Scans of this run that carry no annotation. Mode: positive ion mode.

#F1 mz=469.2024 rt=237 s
peak_mz	Intensity
115.0575	23
125.0553	31
149.0982	20
161.0574	27
164.1196	30
187.0800	22
207.1364	31
209.1186	24
224.0850	25
226.1168	22
246.0705	21
249.1495	24
251.1296	26
279.1621	20
281.0931	39
289.1812	23
383.1305	20
449.2440	40
466.2884	31
467.2622	89
467.3324	25
469.2072	100

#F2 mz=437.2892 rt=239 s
peak_mz	Intensity
80.1105	11
110.0628	10
137.0589	15
167.0699	10
179.0788	11
179.1051	11
184.0838	10
191.1016	11
209.0774	14
265.1453	19
279.1590	26
307.1998	15
319.1180	10
321.1614	11
335.1832	10
379.2440	10
417.2192	17
419.2287	11
419.2624	18
434.2338	10
435.2362	100
437.2827	65

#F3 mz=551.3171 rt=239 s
peak_mz	Intensity
121.1014	7
155.0696	6
175.1479	11
181.0497	100
182.0519	12
193.1581	17
199.0606	10
211.1691	21
212.1751	6
293.1721	6
309.1689	7
325.0945	12
343.1030	26
344.1036	8
379.2232	7
381.2229	6
393.2322	5
395.2164	5
435.2280	6
451.2648	7
549.2976	24
551.3115	31

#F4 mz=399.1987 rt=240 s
peak_mz	Intensity
106.0736	15
119.0822	15
121.0752	14
138.0395	16
139.0764	25
140.0725	15
143.0797	15
145.1001	14
147.0408	17
149.1075	16
158.8781	17
162.0950	15
166.9976	17
192.0683	14
195.1092	18
196.0652	15
225.1050	23
229.1012	15
270.1483	15
279.1281	14
310.1653	15
399.1981	100

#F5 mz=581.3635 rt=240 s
peak_mz	Intensity
151.0354	11
167.0717	16
249.1439	8
267.1534	8
279.1490	9
293.1652	8
309.1755	9
311.1517	9
335.1775	8
337.1930	13
363.2150	9
379.2049	8
379.2471	9
380.2087	8
395.2497	9
463.2777	11
465.2789	11
562.3489	17
578.3493	11
579.2691	13
579.3431	50
581.3607	100

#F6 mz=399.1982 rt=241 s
peak_mz	Intensity
105.0711	18
107.0821	26
109.0634	22
129.0713	21
143.0819	26
149.1051	16
151.0832	15
158.0796	17
167.0704	17
179.0754	16
185.1074	17
196.0791	15
198.1282	16
201.1574	16
229.0470	18
253.0846	16
254.0631	16
305.1671	16
351.1746	19
361.2873	16
388.0181	17
399.1995	100

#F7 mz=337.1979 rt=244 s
peak_mz	Intensity
95.0478	14
112.9921	17
119.0186	14
121.0666	14
124.0738	14
142.0761	30
149.0945	14
157.0713	14
166.9901	15
182.0791	16
187.0762	15
197.1263	15
198.1453	14
208.0490	14
220.8075	15
228.9721	15
240.1175	16
266.0559	14
319.1830	19
335.1837	98
335.2204	20
337.1969	100

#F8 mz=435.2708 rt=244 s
peak_mz	Intensity
121.0666	4
123.0407	4
126.0463	3
144.0974	4
147.0050	4
151.0414	4
173.0948	7
179.0650	4
209.1318	5
251.1631	5
277.1377	5
278.1758	5
319.1450	6
319.1710	7
335.1824	13
360.1056	4
377.2155	4
378.2231	5
417.2278	6
419.2519	4
433.2543	14
435.2700	100

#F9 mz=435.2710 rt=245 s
peak_mz	Intensity
109.0656	5
119.0870	6
132.0900	4
154.8190	4
175.0811	5
184.1094	5
209.0784	5
238.1129	4
251.1249	5
251.1644	8
252.1763	5
335.1811	10
342.1580	4
375.2057	7
377.2265	9
379.2204	9
391.2519	5
417.2446	7
417.2572	7
419.2240	6
433.2516	13
435.2679	100

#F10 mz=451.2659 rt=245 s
peak_mz	Intensity
121.0611	7
149.0737	7
165.0896	11
189.0912	7
211.1381	7
249.1084	9
251.1227	14
251.1642	8
267.1579	7
279.1530	8
335.1816	69
336.1876	29
337.1876	7
349.1955	9
377.1937	15
378.2010	8
393.2262	13
394.2375	7
433.2540	14
435.2620	7
449.2503	37
451.2650	100

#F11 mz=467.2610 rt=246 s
peak_mz	Intensity
97.0669	14
102.8861	14
133.0622	17
191.0635	18
203.0344	15
203.0741	15
211.1323	17
225.1487	21
247.1138	19
251.1238	100
252.1291	20
261.1086	25
267.1574	16
279.0797	14
291.1551	23
293.1397	27
300.0927	14
307.1559	19
391.2155	21
447.2348	19
465.2767	35
467.2641	27

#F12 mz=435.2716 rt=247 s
peak_mz	Intensity
111.0476	3
115.0496	3
136.0546	3
141.9949	3
149.0601	3
157.1036	4
171.1033	4
171.1371	4
181.0480	4
211.0859	3
251.1252	4
252.1272	4
283.7117	3
319.1501	6
335.1879	9
363.2215	3
367.0517	3
417.2541	6
419.2321	4
433.2183	8
433.2519	14
435.2712	100

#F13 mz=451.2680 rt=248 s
peak_mz	Intensity
131.0845	6
175.1090	9
251.1267	17
251.1649	6
291.1558	14
292.1644	8
293.1355	8
309.1642	31
310.1682	6
317.1743	6
335.1823	73
336.1831	18
377.1955	14
392.2117	7
393.2319	18
394.2304	6
413.2260	6
433.2566	20
434.2553	10
435.2596	8
449.2520	42
451.2633	100

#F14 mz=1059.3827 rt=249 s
peak_mz	Intensity
121.0710	27
128.0614	26
133.0949	39
167.0677	36
169.0925	25
179.0717	28
181.0497	52
205.0462	56
233.0758	26
239.0837	25
295.0948	25
343.1172	27
359.2204	27
369.1237	29
415.1296	35
417.1498	50
429.1468	50
467.1626	28
649.2302	57
679.2371	45
1057.3582	37
1059.3800	100

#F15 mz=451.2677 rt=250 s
peak_mz	Intensity
133.0641	13
147.1211	6
171.0570	6
209.0820	14
227.1273	7
233.1175	6
235.0948	7
251.1198	7
265.1005	12
265.1450	7
267.1624	7
293.1412	8
309.1661	17
335.1799	14
336.1948	11
349.1719	7
349.1995	6
389.1875	6
391.2026	6
433.2554	14
449.2558	30
451.2647	100

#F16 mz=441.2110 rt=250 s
peak_mz	Intensity
147.0825	7
157.0876	8
158.1001	8
159.0817	8
167.0751	9
167.0813	14
167.1086	7
185.1404	7
211.0948	14
211.0995	7
231.1242	11
245.1378	11
247.1333	9
251.1322	8
261.1107	57
267.1167	16
273.1498	8
351.1404	11
364.2085	9
404.2495	7
439.2483	8
441.2094	100

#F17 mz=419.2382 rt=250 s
peak_mz	Intensity
97.0991	11
125.0949	17
139.0742	12
157.0851	22
158.0940	10
163.0759	10
167.0678	14
171.1028	24
173.0556	10
181.0456	17
213.1129	29
227.1297	32
231.1225	49
235.0987	11
245.1397	27
246.1440	18
261.1077	13
286.1260	13
383.2090	12
401.2223	19
417.2193	16
419.2415	100

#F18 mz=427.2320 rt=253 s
peak_mz	Intensity
97.0299	14
114.8772	12
121.1084	12
122.0688	12
123.0838	13
125.0619	13
125.0965	15
145.1044	18
147.1573	13
165.1326	12
169.0990	14
171.1021	34
177.0599	14
181.0560	13
211.0928	26
218.1515	13
227.1272	28
267.1241	22
275.1236	13
424.2357	16
425.2496	14
427.2310	100

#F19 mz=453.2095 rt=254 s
peak_mz	Intensity
105.0327	7
109.1447	7
125.0482	7
135.0818	7
139.0710	8
146.0784	7
209.0793	9
216.1355	8
235.0980	8
244.1122	7
261.1100	9
308.1625	8
383.1614	7
393.2233	10
413.0644	7
423.2627	7
433.2637	13
434.0782	8
435.2666	10
450.2987	7
451.2649	59
453.2091	100

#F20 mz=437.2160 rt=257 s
peak_mz	Intensity
79.9077	15
113.0958	13
120.0492	13
125.0226	12
131.0810	12
170.1788	15
177.0855	12
201.0531	17
225.1309	13
249.1525	13
251.1263	20
287.1590	13
291.1976	17
331.1870	13
342.0773	13
378.2285	15
417.2483	16
421.2291	14
434.2508	16
435.2369	93
435.2709	100
437.2149	78

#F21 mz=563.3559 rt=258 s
peak_mz	Intensity
109.0636	10
125.0978	9
165.0908	9
209.1175	14
279.1208	10
279.1506	12
313.2096	10
321.1731	13
323.1875	12
349.1554	10
351.1778	11
361.2387	10
363.2103	9
421.2603	9
447.2732	11
465.2740	16
503.3132	9
505.3065	8
545.3347	9
547.3271	10
561.3356	30
563.3558	100

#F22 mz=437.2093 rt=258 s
peak_mz	Intensity
73.8927	9
107.0564	8
165.0573	10
176.1473	7
178.0633	8
190.1001	8
197.1252	8
199.2414	8
203.0986	7
209.0830	9
211.0948	7
235.0955	10
293.1388	9
347.2159	10
377.2288	11
392.3355	8
417.2336	10
434.2139	10
434.2483	13
435.2344	52
435.2667	100
437.2154	37

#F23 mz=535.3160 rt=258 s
peak_mz	Intensity
95.0498	10
134.0666	9
169.0987	9
251.1271	13
263.1191	9
290.2112	9
293.1629	8
321.1601	9
335.1815	12
351.1811	10
379.2142	10
419.2367	10
421.2408	12
437.2574	9
475.2640	8
477.2448	9
477.2864	12
478.2390	9
518.3203	8
519.2738	12
533.3019	50
535.3223	100

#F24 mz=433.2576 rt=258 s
peak_mz	Intensity
108.0215	13
121.0995	11
131.0855	11
137.0939	16
149.0859	13
153.0550	14
165.0505	11
165.0872	14
179.0704	19
194.0797	11
208.0690	17
225.1160	11
257.0517	12
317.1706	13
333.1736	14
334.1673	16
345.1662	11
347.1826	11
377.2226	13
431.2004	13
431.2316	22
433.2526	100

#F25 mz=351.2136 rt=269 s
peak_mz	Intensity
91.0536	15
121.0669	13
135.0908	12
137.0486	17
144.0999	13
146.1048	11
159.1191	12
163.1133	15
165.0582	14
172.0882	13
185.0157	12
190.0452	13
191.0856	15
205.0598	11
219.1030	12
225.0981	13
247.0914	14
273.1477	12
331.1978	12
333.2101	14
349.1947	29
351.2145	100

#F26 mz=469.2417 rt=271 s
peak_mz	Intensity
107.0853	22
135.1186	22
139.0728	13
149.0957	15
157.0989	16
163.0707	18
179.1068	15
191.0654	15
195.1135	17
209.1119	16
211.0903	22
211.1381	12
225.1118	18
252.0929	13
261.1071	15
267.1505	17
325.1651	17
397.1856	17
467.2172	24
467.2581	25
467.3042	18
469.2402	100

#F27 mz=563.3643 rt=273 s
peak_mz	Intensity
153.0946	8
191.1051	10
205.0850	7
229.1170	7
251.1253	9
279.1613	7
291.1591	11
309.1655	7
335.1740	7
363.2106	14
365.2347	8
377.1961	8
379.2115	7
389.2307	7
421.2498	8
445.2604	7
447.2707	11
449.2866	8
545.3359	9
547.3646	11
561.3401	37
563.3583	100

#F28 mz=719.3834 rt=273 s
peak_mz	Intensity
125.0960	14
131.0844	14
147.1138	14
167.0724	14
184.0721	18
191.0701	13
209.1351	14
263.1722	15
291.1555	13
304.1687	13
364.1971	14
390.1613	12
393.1961	15
399.2037	19
475.2383	14
475.2738	13
501.2942	14
555.2992	16
647.3655	16
717.3647	34
717.4034	18
719.3860	100

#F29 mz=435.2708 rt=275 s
peak_mz	Intensity
109.0710	3
133.0969	4
155.0867	4
156.0966	3
184.0597	4
195.0953	4
196.1187	3
221.1140	4
311.3126	4
335.1826	9
337.1570	3
352.3151	3
355.1051	3
364.1933	5
375.2123	4
376.3790	4
377.2278	3
415.2419	5
417.2571	6
418.2672	6
433.2576	25
435.2701	100

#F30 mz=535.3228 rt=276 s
peak_mz	Intensity
165.0856	12
166.0632	16
184.0726	33
185.0929	12
209.1294	13
209.1504	13
233.1560	13
249.1459	15
251.1279	17
320.1564	16
335.1877	25
375.2073	17
393.2184	20
417.2173	12
419.2397	100
420.2402	22
477.2742	36
478.2960	12
515.2932	13
517.3207	16
533.3050	78
535.3248	70

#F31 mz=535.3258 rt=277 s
peak_mz	Intensity
125.0001	19
165.0917	14
173.1336	15
184.0740	64
258.1157	16
265.1476	14
267.1267	14
267.1559	15
335.1880	27
351.2061	14
377.1931	15
393.2212	13
419.2431	51
420.2445	19
433.2580	15
477.2826	28
517.3058	16
518.3193	20
519.3224	13
533.3088	78
533.3627	31
535.3224	100

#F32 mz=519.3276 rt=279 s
peak_mz	Intensity
107.0860	10
121.1029	10
142.0757	13
145.0986	10
157.0993	10
159.0816	9
177.0860	11
179.0679	12
195.1090	8
293.1356	10
303.1619	10
319.1511	10
323.1430	10
335.1807	11
336.1844	10
361.2375	8
363.2183	9
461.2991	11
500.3152	11
501.3200	10
517.2957	31
519.3235	100

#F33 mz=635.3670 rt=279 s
peak_mz	Intensity
107.0845	34
166.0947	31
167.0802	30
193.1226	33
227.1293	38
231.1410	27
250.1380	29
335.2183	30
381.1859	28
387.2406	32
389.1953	29
419.2460	45
433.2549	33
461.2427	57
477.2816	38
517.2591	32
577.3250	28
632.3578	46
633.3485	100
633.3902	35
633.4055	46
635.3648	65

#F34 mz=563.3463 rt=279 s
peak_mz	Intensity
177.0553	6
189.0906	10
195.0950	8
267.1552	8
277.0960	8
277.1770	6
293.1741	8
363.2083	7
375.2505	6
419.2553	7
447.2746	14
448.2701	10
463.2753	11
466.2839	8
489.2533	7
491.2862	7
506.3106	7
543.3284	6
545.3472	10
561.3386	44
561.4283	6
563.3547	100

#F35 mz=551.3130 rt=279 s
peak_mz	Intensity
107.0865	21
111.0455	20
137.0564	20
171.1011	22
175.1083	17
204.1034	19
207.0972	18
251.1212	26
293.1713	18
317.1767	19
335.1819	70
336.1874	19
337.2155	18
349.1989	19
363.2115	21
415.2408	22
505.2950	21
535.3254	24
548.2935	25
548.3611	40
549.2978	77
549.3697	100

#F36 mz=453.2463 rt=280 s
peak_mz	Intensity
105.0688	22
115.9559	19
121.0995	23
123.1387	21
125.0965	29
167.1071	18
186.0964	21
197.1146	35
209.1098	43
211.0920	22
251.1212	20
265.1474	28
311.1810	53
325.1565	22
383.2065	100
384.2116	35
391.2389	22
433.2565	19
450.2585	20
451.2691	36
451.3639	20
453.2419	51

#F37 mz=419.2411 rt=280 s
peak_mz	Intensity
49.9898	5
105.8787	5
119.0718	5
143.0586	4
148.1163	5
149.0851	5
171.1077	6
183.0600	5
201.1321	5
202.0836	4
211.0862	6
220.1492	5
227.1293	6
232.1184	5
233.1120	5
245.0732	5
246.1483	5
253.0788	8
338.1387	5
361.2448	5
417.2317	7
419.2383	100

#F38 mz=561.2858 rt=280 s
peak_mz	Intensity
83.0832	38
111.0802	38
151.1129	39
157.0834	43
171.0964	70
199.0978	43
213.1132	100
249.1420	38
267.1685	48
293.1740	43
335.1786	43
363.2127	50
369.1862	57
377.2296	41
383.2096	46
421.2503	46
445.2538	48
447.2743	68
461.3038	48
463.2631	47
489.2856	37
559.3203	77

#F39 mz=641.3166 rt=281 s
peak_mz	Intensity
121.1046	17
123.0787	23
125.1015	32
145.0634	22
168.1124	16
221.0795	20
227.1267	19
301.1601	15
319.1863	15
361.2425	19
404.2429	15
409.2177	24
417.2267	15
434.2520	18
437.2111	17
453.2077	26
527.2567	17
581.2802	16
585.3433	26
638.3904	20
639.3400	29
641.3109	100

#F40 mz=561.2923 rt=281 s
peak_mz	Intensity
107.0825	22
125.0953	42
171.1011	56
213.1126	40
227.1291	100
228.1299	38
249.1460	29
359.2203	24
361.1946	22
363.2130	28
401.2176	29
405.2234	34
415.2250	24
421.2525	25
445.2616	27
447.2708	42
463.2657	32
489.2860	37
505.3116	26
506.3150	23
545.3560	38
559.3231	73

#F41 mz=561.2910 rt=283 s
peak_mz	Intensity
125.0948	44
153.0907	21
193.1176	24
213.1105	28
227.1277	75
245.1353	31
249.1436	38
265.1398	23
277.1791	28
289.1407	26
309.1836	22
361.2022	22
363.2065	42
364.2178	24
373.2376	22
397.2182	31
421.2503	37
445.2533	23
446.2887	22
447.2618	25
459.2282	21
559.3219	100

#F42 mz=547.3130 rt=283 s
peak_mz	Intensity
125.0641	45
125.0977	72
157.0844	48
163.1115	41
165.0877	45
171.1018	61
193.1201	44
205.1206	45
208.1239	41
213.1141	46
227.1310	97
245.1388	53
335.1859	44
341.1929	45
355.2133	39
359.2074	40
363.2147	42
377.1901	51
387.2003	43
431.2068	38
545.2701	58
545.3356	100

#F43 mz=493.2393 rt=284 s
peak_mz	Intensity
105.0711	6
107.0862	5
165.1004	5
175.1117	8
177.1359	5
179.0652	6
191.1058	7
221.1713	5
249.1084	10
249.1422	9
251.1254	7
277.1464	5
299.2428	7
309.1685	7
311.1629	6
359.2838	7
409.1777	5
431.2367	6
473.2524	5
491.2556	20
491.2952	19
493.2407	100

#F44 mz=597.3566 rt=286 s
peak_mz	Intensity
109.1176	15
125.0961	25
191.0991	20
192.1096	15
203.1036	21
209.0802	21
269.0866	19
293.2040	16
319.1890	17
335.1799	17
379.2043	44
393.2155	20
409.2499	16
438.2352	16
473.2859	21
479.2569	16
561.3414	22
577.3367	19
595.2762	25
595.2842	17
595.3436	43
597.3538	100

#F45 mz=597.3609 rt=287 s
peak_mz	Intensity
109.0665	13
131.0834	14
133.1037	12
161.1223	11
191.1066	11
210.1312	13
279.1535	12
293.1688	9
341.1440	10
381.1908	12
407.2344	13
420.2533	11
427.2119	11
440.2235	12
457.3003	10
485.2894	12
579.2787	12
594.3320	11
595.2664	10
595.2825	23
595.3452	16
597.3610	100

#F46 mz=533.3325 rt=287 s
peak_mz	Intensity
107.0533	40
107.0836	93
111.0749	41
117.0657	46
125.0972	82
145.0986	45
165.0942	40
184.0723	100
294.1763	51
333.2098	56
335.1812	64
355.2129	44
361.1685	42
365.1881	41
377.1926	58
387.2306	52
393.2323	57
419.2258	45
515.3019	57
517.3273	46
531.2894	70
531.3627	46

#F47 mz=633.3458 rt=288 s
peak_mz	Intensity
105.0679	42
137.0945	40
157.0815	44
171.1017	87
177.1288	56
193.0839	42
205.1226	44
227.1269	91
245.1388	41
249.1422	47
279.1636	54
283.1789	43
335.1773	100
335.2185	89
336.2339	43
351.1865	55
365.1310	45
401.2204	54
409.2154	60
434.2588	49
563.3603	43
631.3370	83

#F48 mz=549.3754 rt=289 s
peak_mz	Intensity
125.0550	11
137.0580	9
163.0668	9
167.0622	11
193.1199	12
209.1176	13
249.1389	9
265.1456	9
301.1068	10
303.1580	10
321.1671	11
329.2093	9
333.1674	9
364.2196	10
425.2125	9
433.2589	11
447.2627	12
531.2922	9
531.3701	10
546.3271	11
547.3601	76
549.3729	100

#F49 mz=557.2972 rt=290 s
peak_mz	Intensity
111.0791	69
137.0945	94
143.0858	73
145.1006	59
149.0983	100
151.1171	71
153.0896	61
156.1111	74
171.1002	62
193.1271	76
227.1276	71
249.1371	66
281.1460	67
287.1279	68
305.1736	72
319.1744	79
345.2000	83
419.2366	61
445.2483	68
457.2920	75
554.3260	79
555.2994	88

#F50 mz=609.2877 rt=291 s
peak_mz	Intensity
157.0852	14
209.0780	32
209.1177	13
249.1177	16
263.0871	14
267.1287	15
277.1799	24
309.1747	15
333.1673	13
401.2254	16
419.2506	32
421.1797	31
423.1937	27
423.2281	12
435.2002	15
507.2996	12
549.2984	16
591.3109	12
606.3994	12
607.2734	16
607.3624	41
609.2896	100

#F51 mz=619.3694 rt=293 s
peak_mz	Intensity
111.0417	24
125.0972	19
151.1105	20
171.0952	22
193.1240	22
227.1260	31
231.0940	17
234.0766	19
247.1458	21
267.1711	18
283.1314	18
357.1987	17
367.2276	20
383.2258	22
391.2113	23
419.2361	25
433.2507	18
503.2661	18
515.2985	18
561.3567	19
617.3656	68
619.3761	100

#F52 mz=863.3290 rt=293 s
peak_mz	Intensity
93.0577	19
119.0057	20
137.0623	39
145.0273	83
146.0327	19
177.0555	100
178.0596	31
179.0732	19
191.1105	22
247.0621	19
267.1634	21
285.1096	26
298.2676	22
342.1804	19
409.1737	22
444.1958	20
447.2245	20
509.3237	27
519.2433	27
564.3382	21
861.4589	47
861.5060	27

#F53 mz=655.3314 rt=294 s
peak_mz	Intensity
107.0834	10
109.1001	11
125.0954	13
173.1308	9
184.0752	11
207.1394	9
211.0925	25
227.1286	12
265.1378	10
339.2110	11
349.1682	10
379.2008	10
409.2056	11
423.2400	10
437.2210	16
438.2175	10
467.2255	29
468.2158	10
609.3272	11
652.3369	11
653.3522	38
655.3296	100

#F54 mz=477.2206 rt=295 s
peak_mz	Intensity
99.0440	7
105.0675	9
110.9512	5
121.0645	5
125.0977	5
205.1209	7
224.1673	11
263.1655	5
289.1730	7
317.1722	13
333.1771	22
334.1844	6
336.2326	5
383.2157	6
389.2046	6
405.1976	74
406.2020	18
417.2564	5
419.2363	5
433.2353	5
475.2925	5
477.2187	100

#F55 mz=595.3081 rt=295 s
peak_mz	Intensity
119.0860	15
151.0736	17
177.0901	15
207.0999	25
209.0749	33
227.1287	16
249.1122	15
249.1490	29
265.1747	14
267.1560	13
335.1829	14
353.1907	21
363.2079	15
377.1910	18
379.2016	14
393.1894	20
409.2157	34
423.2259	15
435.1938	16
592.3459	18
593.3226	48
595.3058	100

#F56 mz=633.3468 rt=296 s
peak_mz	Intensity
109.1026	63
171.1049	46
227.1265	41
245.1414	40
249.1143	54
307.1472	64
335.1830	72
363.2126	40
369.2240	53
397.1282	35
397.2138	36
403.2141	42
405.2162	36
407.2044	75
431.2351	56
437.2617	39
443.2464	39
461.2479	38
517.3272	44
519.2712	37
615.3470	45
631.3436	100

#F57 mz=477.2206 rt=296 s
peak_mz	Intensity
121.0630	13
173.0624	10
173.1306	12
187.0878	10
195.1254	9
245.1321	12
263.1759	11
277.1320	11
278.1359	13
293.1608	16
317.1728	12
333.1787	24
334.1848	10
389.2103	16
405.1996	100
406.2021	36
433.2338	18
459.2697	12
474.2766	11
475.2647	23
475.2979	23
477.2190	82

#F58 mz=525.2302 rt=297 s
peak_mz	Intensity
95.9806	9
137.0973	13
149.0970	9
155.0888	10
161.0942	14
163.0722	13
172.1219	11
221.1518	9
227.1294	8
295.0741	9
307.1855	8
367.1814	8
379.1728	8
379.2070	9
381.1827	9
384.2049	9
393.3364	7
415.2128	8
453.2022	9
523.2786	9
523.3222	16
525.2304	100

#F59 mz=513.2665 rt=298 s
peak_mz	Intensity
149.1301	13
153.0872	20
183.1435	14
184.0695	18
237.1076	18
265.0518	13
268.1558	19
269.1705	13
278.1298	15
307.1652	13
319.1885	16
327.1989	16
340.1971	14
361.2004	14
369.2259	35
370.2298	15
375.1950	18
401.2483	15
441.2449	72
442.2448	19
511.2826	20
513.2651	100

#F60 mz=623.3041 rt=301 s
peak_mz	Intensity
123.0775	8
125.0974	6
163.1109	5
209.0776	20
209.1190	5
211.0956	7
227.1268	5
249.1041	5
267.1134	5
279.2031	6
289.1880	6
307.1617	5
365.1338	5
365.1913	5
435.1984	27
436.1966	8
437.2126	30
438.2173	8
620.3839	5
621.3296	13
621.3729	15
623.3045	100

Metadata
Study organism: Homo sapiens
Mass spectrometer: maXis
Preparation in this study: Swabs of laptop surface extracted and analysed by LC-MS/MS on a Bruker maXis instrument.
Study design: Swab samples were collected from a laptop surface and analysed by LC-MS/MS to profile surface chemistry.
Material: laptop surface swab
Setting: laptop surface
Title: laptop v3
MassIVE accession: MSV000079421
